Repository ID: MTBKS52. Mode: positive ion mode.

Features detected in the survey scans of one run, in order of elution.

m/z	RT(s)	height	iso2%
331.090	332	2.4e1	-
145.934	332	1.5e1	-
759.212	332	1.1e1	-
715.190	333	2.0e1	-
835.273	334	2.0e1	-
111.523	335	1.3e1	-
114.972	336	1.0e1	-
721.236	337	6.1e0	-
184.986	338	1.0e1	-
182.991	339	2.4e1	-
117.966	339	6.1e0	-
115.969	340	2.0e1	-
331.096	341	9.1e0	-
493.138	341	2.5e1	-
102.037	341	7.1e0	-
112.019	342	2.7e1	-
159.968	342	1.1e1	-
100.511	342	1.4e1	-
155.001	343	3.9e1	-
156.971	345	1.2e1	-
207.158	345	9.1e0	-
201.012	346	3.5e1	-
110.023	346	2.0e1	-
158.002	347	1.0e1	-
102.012	347	5.9e0	-
149.953	348	1.2e1	-
142.965	348	9.1e0	-
579.140	348	2.9e1	-
186.966	349	2.9e1	-
186.962	349	3.6e1	-
112.017	349	3.0e1	-
139.963	349	1.3e1	-
117.935	349	8.1e0	-
145.936	350	1.5e1	-
493.134	350	1.0e1	-
117.959	350	7.1e0	-
102.094	350	2.7e1	-
110.021	350	2.3e1	-
112.965	350	8.6e0	-
111.524	351	1.5e1	-
172.003	351	9.1e0	-
101.509	351	4.1e0	-
269.075	352	2.8e1	-
111.985	352	2.4e1	-
169.987	352	1.7e1	-
139.968	353	9.7e0	-
142.967	354	1.4e1	-
689.224	356	2.0e1	-
126.970	356	6.1e0	-
186.960	356	3.3e1	-
182.991	356	3.0e1	-
115.967	356	1.9e1	-
718.201	357	7.1e0	-
100.515	357	1.5e1	-
130.014	357	5.1e0	-
140.997	359	8.1e0	-
211.137	359	3.8e1	-
741.195	359	1.7e1	-
282.062	359	1.1e1	-
111.524	359	9.1e0	-
153.010	359	9.1e0	-
102.094	360	3.5e1	-
115.966	361	2.0e1	-
100.015	361	8.0e0	-
112.019	362	3.0e1	-
700.196	362	1.8e1	-
131.974	362	8.1e0	-
169.982	363	1.7e1	-
776.229	363	1.2e1	-
479.145	364	7.1e0	-
660.201	364	1.8e1	-
690.223	365	2.5e1	-
111.520	365	9.1e0	-
100.511	366	1.5e1	-
241.887	366	1.3e1	-
112.964	366	1.2e1	-
629.143	366	1.7e1	-
691.214	366	7.1e0	-
183.992	366	6.1e0	-
129.962	367	6.4e0	-
182.989	368	3.1e1	-
258.891	368	8.4e0	-
127.971	368	7.1e0	-
182.984	369	3.8e1	-
139.987	369	1.6e1	-
114.975	370	1.6e1	-
303.893	370	8.1e0	-
153.015	371	8.1e0	-
100.513	371	1.9e1	-
823.340	372	2.5e1	-
114.979	372	8.1e0	-
201.014	372	3.5e1	-
659.197	373	1.6e1	-
159.969	373	1.5e1	-
111.987	373	2.5e1	-
303.886	374	1.2e1	-
131.976	374	5.1e0	-
102.036	374	4.5e0	-
690.212	375	1.4e1	-
110.024	375	2.0e1	-
115.083	375	9.1e0	-
100.515	376	1.3e1	-
142.967	377	1.5e1	-
111.519	378	8.1e0	-
156.972	378	8.1e0	-
669.198	379	1.0e1	-
258.899	380	9.1e0	-
715.286	381	6.1e0	-
147.967	381	1.2e1	-
185.996	382	2.2e1	-
478.154	382	1.6e1	-
532.265	382	4.3e0	-
186.964	383	3.6e1	-
176.969	383	5.1e0	-
201.014	383	2.9e1	-
115.971	383	1.5e1	-
185.990	384	1.7e1	-
156.969	384	9.1e0	-
111.521	385	1.2e1	-
142.967	385	1.1e1	-
111.984	386	2.4e1	-
126.962	386	6.3e0	-
282.915	386	4.1e0	-
169.977	387	2.0e1	-
114.978	387	8.1e0	-
102.096	388	2.5e1	-
241.884	388	1.6e1	-
117.938	389	7.1e0	-
139.965	389	1.3e1	-
102.030	390	5.2e0	-
151.961	391	5.1e0	-
102.034	391	5.1e0	-
115.968	392	2.4e1	-
182.987	392	3.5e1	-
186.963	393	3.9e1	-
102.095	393	2.7e1	-
126.968	393	1.0e1	-
155.002	393	4.2e1	-
303.888	393	8.1e0	-
156.971	394	1.1e1	-
144.981	394	4.3e0	-
111.521	395	8.1e0	-
513.298	395	7.2e0	-
183.986	395	7.1e0	-
124.973	395	4.3e0	-
102.016	395	4.1e0	-
137.976	396	7.6e0	-
243.901	396	5.1e0	-
315.239	396	1.2e1	-
158.010	396	8.1e0	-
149.959	397	1.3e1	-
201.012	398	3.7e1	-
169.982	398	2.1e1	-
139.030	398	5.1e0	-
144.989	400	5.1e0	-
126.961	401	9.1e0	-
102.131	401	8.1e0	-
141.001	401	6.1e0	-
301.251	401	5.1e0	-
139.961	401	7.1e0	-
117.964	402	7.1e0	-
185.988	402	1.9e1	-
112.958	402	1.0e1	-
111.525	403	2.0e1	-
241.895	403	1.6e1	-
149.958	403	1.3e1	-
182.988	405	3.8e1	-
201.018	406	2.8e1	-
285.182	406	2.0e1	-
974.347	406	1.0e1	-
117.962	406	9.1e0	-
303.896	407	7.1e0	-
138.981	407	6.1e0	-
236.935	407	5.1e0	-
125.971	407	5.1e0	-
169.984	407	1.9e1	-
158.009	407	9.5e0	-
139.029	408	5.1e0	-
155.005	409	3.9e1	-
115.969	409	2.1e1	-
110.520	409	5.1e0	-
121.122	409	5.1e0	-
201.014	410	3.5e1	-
139.994	410	1.1e1	-
155.001	411	4.0e1	-
111.985	412	2.5e1	-
145.925	412	9.1e0	-
124.967	412	6.1e0	-
185.989	413	2.0e1	-
100.017	413	6.1e0	-
186.963	414	4.4e1	-
241.891	414	1.3e1	-
109.526	414	4.1e0	-
102.018	414	6.5e0	-
158.002	415	1.3e1	-
112.019	415	3.8e1	-
101.009	415	6.1e0	-
101.075	415	5.9e0	-
102.097	417	2.3e1	-
201.013	417	4.3e1	-
139.026	417	5.0e0	-
599.313	418	2.7e1	-
111.988	418	2.3e1	-
149.960	418	1.2e1	-
112.519	418	7.1e0	-
176.977	418	6.1e0	-
557.173	419	1.8e1	-
497.149	420	3.8e1	-
139.968	420	1.6e1	-
171.999	420	1.3e1	-
165.985	420	1.0e1	-
110.518	420	6.1e0	-
616.316	420	5.1e0	-
113.018	421	1.0e1	-
208.944	421	4.1e0	-
143.964	422	1.6e1	-
185.987	422	2.2e1	-
430.004	422	9.2e0	-
117.933	422	4.1e0	-
182.987	423	4.2e1	-
149.955	423	1.1e1	-
114.974	424	1.3e1	-
330.079	424	1.2e1	-
182.991	425	3.6e1	-
186.968	425	4.3e1	-
131.983	425	5.1e0	-
184.987	426	1.2e1	-
115.965	426	1.4e1	-
223.990	426	5.1e0	-
346.262	427	2.4e1	-
362.142	427	1.2e1	-
360.277	428	3.5e1	-
133.105	428	1.9e1	-
177.133	428	2.6e1	-
235.177	428	2.2e1	-
143.960	429	1.4e1	-
107.086	429	8.0e0	-
100.515	429	1.4e1	-
549.143	429	9.1e0	-
113.022	429	7.1e0	-
121.118	429	6.8e0	-
102.013	429	6.1e0	-
382.156	430	1.3e1	-
139.996	430	1.2e1	-
100.016	430	6.1e0	-
497.149	431	4.5e1	-
102.094	431	3.3e1	-
497.158	431	3.1e1	-
171.996	432	1.1e1	-
266.068	433	3.3e1	-
115.966	433	1.8e1	-
185.986	433	2.0e1	-
155.996	433	9.1e0	-
112.523	433	7.1e0	-
142.962	434	2.0e1	-
303.891	434	9.5e0	-
331.084	435	1.6e1	-
110.022	436	3.3e1	-
236.939	436	8.1e0	-
182.986	437	3.9e1	-
111.984	437	2.6e1	-
156.008	437	7.1e0	-
135.083	437	6.1e0	-
100.009	437	4.7e0	-
139.988	437	2.0e1	-
331.075	438	9.1e0	-
201.013	438	3.7e1	-
115.969	439	1.9e1	-
113.017	439	8.1e0	-
140.954	439	7.1e0	-
154.999	440	3.7e1	-
114.971	440	1.3e1	-
226.182	440	1.3e1	-
147.973	441	5.1e0	-
186.960	441	4.2e1	-
117.966	441	1.0e1	-
111.521	442	1.1e1	-
529.172	442	5.1e0	-
112.524	442	8.4e0	-
137.991	442	7.1e0	-
153.953	442	6.1e0	-
139.992	443	2.2e1	-
183.962	443	4.1e0	-
171.999	444	1.3e1	-
143.963	445	1.1e1	-
112.020	445	3.8e1	-
139.985	445	2.2e1	-
182.985	446	4.3e1	-
201.014	446	3.5e1	-
100.013	446	5.1e0	-
111.986	447	2.2e1	-
100.510	448	2.0e1	-
112.965	448	1.6e1	-
154.999	448	4.3e1	-
182.991	448	3.9e1	-
212.138	449	4.1e0	-
186.965	449	4.2e1	-
238.072	449	2.0e1	-
145.928	449	8.1e0	-
165.133	450	4.1e1	-
113.017	450	9.1e0	-
112.019	450	4.0e1	-
114.975	451	1.2e1	-
202.002	451	8.1e0	-
282.916	452	5.1e0	-
213.156	453	3.7e1	-
171.105	453	1.4e1	-
362.299	453	2.9e1	-
367.159	453	2.6e1	-
185.991	453	2.1e1	-
133.106	453	1.9e1	-
167.152	453	1.8e1	-
135.119	453	1.6e1	-
369.202	453	1.3e1	-
713.431	453	1.3e1	-
102.032	453	5.1e0	-
387.172	454	4.3e1	-
481.319	454	1.6e1	-
100.507	454	1.5e1	-
109.101	454	4.1e0	-
186.960	454	3.0e1	-
612.303	454	2.7e1	-
426.183	454	2.1e1	-
388.190	454	1.2e1	-
166.132	454	7.1e0	-
165.133	455	2.9e1	-
111.521	456	1.3e1	-
110.019	456	2.3e1	-
159.964	457	1.2e1	-
201.012	458	3.3e1	-
599.336	458	3.2e1	-
102.018	458	8.1e0	-
601.322	459	1.6e1	-
105.076	459	9.1e0	-
137.140	459	9.0e0	-
389.166	459	1.3e1	-
184.985	459	1.2e1	-
167.148	459	8.1e0	-
165.991	459	7.1e0	-
268.079	460	1.8e1	-
133.100	460	1.3e1	-
119.085	460	6.8e0	-
386.176	460	1.5e1	-
142.967	460	1.5e1	-
362.308	460	1.0e1	-
297.116	460	8.1e0	-
140.998	461	7.4e0	-
155.004	462	3.8e1	-
112.960	462	1.4e1	-
182.991	463	3.9e1	-
197.155	463	2.8e1	-
269.089	464	3.3e1	-
183.992	464	1.0e1	-
169.979	465	2.3e1	-
115.970	465	2.0e1	-
112.965	465	1.2e1	-
112.521	465	9.1e0	-
117.964	465	8.1e0	-
165.989	465	7.1e0	-
121.116	465	6.1e0	-
241.892	465	2.0e1	-
111.523	466	1.5e1	-
137.136	466	5.1e0	-
100.512	467	1.9e1	-
143.963	467	1.1e1	-
121.111	467	1.0e1	-
201.016	468	4.0e1	-
242.889	468	5.5e0	-
158.002	468	1.3e1	-
125.987	468	6.1e0	-
142.971	469	1.4e1	-
155.001	469	4.1e1	-
143.967	469	1.7e1	-
111.984	470	2.3e1	-
143.011	470	4.1e0	-
156.975	470	1.2e1	-
130.018	471	9.1e0	-
101.510	471	5.9e0	-
110.021	471	2.9e1	-
115.967	471	1.7e1	-
171.997	471	1.6e1	-
138.984	471	6.4e0	-
331.064	472	4.1e0	-
201.011	472	3.2e1	-
301.258	473	4.5e1	-
639.247	473	3.9e1	-
531.296	473	3.5e1	-
144.988	473	1.0e1	-
607.313	474	1.3e1	-
114.975	474	1.1e1	-
551.330	474	1.4e1	-
111.526	474	1.2e1	-
223.994	474	6.9e0	-
101.080	474	5.1e0	-
513.287	475	1.4e1	-
636.246	475	1.2e1	-
529.280	475	7.1e0	-
158.012	475	7.1e0	-
243.900	475	7.1e0	-
165.983	475	6.1e0	-
